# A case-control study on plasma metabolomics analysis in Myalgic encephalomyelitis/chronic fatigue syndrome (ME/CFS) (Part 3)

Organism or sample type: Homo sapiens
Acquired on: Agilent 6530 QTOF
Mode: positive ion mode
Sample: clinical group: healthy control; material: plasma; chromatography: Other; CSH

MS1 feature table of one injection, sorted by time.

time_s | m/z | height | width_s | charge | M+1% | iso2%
382 | 236.167 | 6.7e3 | 31 | - | - | -
382 | 652.585 | 6.7e3 | 5 | 1 | 40 | -
382 | 778.594 | 5.0e3 | 6 | - | - | -
382 | 754.579 | 3.5e3 | 5 | - | - | -
383 | 746.572 | 1.0e4 | 6 | - | - | -
383 | 639.562 | 2.5e3 | 11 | - | - | -
383 | 219.205 | 2.4e3 | 6 | - | - | -
384 | 242.124 | 3.7e3 | 16 | - | - | -
384 | 666.600 | 7.0e3 | 5 | - | - | -
384 | 747.577 | 5.6e3 | 6 | - | - | -
384 | 612.549 | 3.5e3 | 9 | - | - | -
384 | 616.503 | 2.7e3 | 5 | - | - | -
384 | 523.876 | 2.6e3 | 5 | - | - | -
385 | 831.691 | 4.3e3 | 8 | - | - | -
385 | 664.458 | 4.0e3 | 21 | - | - | -
385 | 150.027 | 2.7e3 | 5 | - | - | -
385 | 629.567 | 2.6e3 | 6 | - | - | -
386 | 638.561 | 9.4e3 | 6 | - | - | -
386 | 135.084 | 6.9e3 | 120 | - | - | -
386 | 254.822 | 2.4e3 | 10 | - | - | -
386 | 369.351 | 5.4e3 | 8 | - | - | -
386 | 601.518 | 4.3e3 | 4 | 1 | 62 | -
386 | 254.241 | 2.7e3 | 5 | - | - | -
386 | 874.669 | 2.5e3 | 5 | 1 | 80 | -
386 | 301.289 | 2.4e3 | 6 | - | - | -
387 | 678.600 | 8.7e3 | 5 | 1 | 56 | -
387 | 693.621 | 4.4e3 | 6 | - | - | -
387 | 352.249 | 2.6e3 | 4 | - | - | -
387 | 619.532 | 2.5e3 | 4 | - | - | -
387 | 795.634 | 4.2e3 | 5 | - | - | -
387 | 558.487 | 3.7e3 | 5 | 1 | 55 | -
387 | 238.210 | 2.9e3 | 9 | - | - | -
387 | 837.624 | 2.8e3 | 8 | 1 | 84 | -
387 | 832.692 | 2.6e3 | 7 | - | - | -
387 | 924.536 | 2.4e3 | 5 | - | - | -
387 | 805.678 | 2.4e3 | 3 | - | - | -
388 | 642.532 | 8.9e3 | 5 | - | - | -
388 | 628.565 | 5.4e3 | 7 | - | - | -
388 | 585.499 | 3.7e3 | 5 | 1 | 55 | -
388 | 657.499 | 3.5e3 | 4 | - | - | -
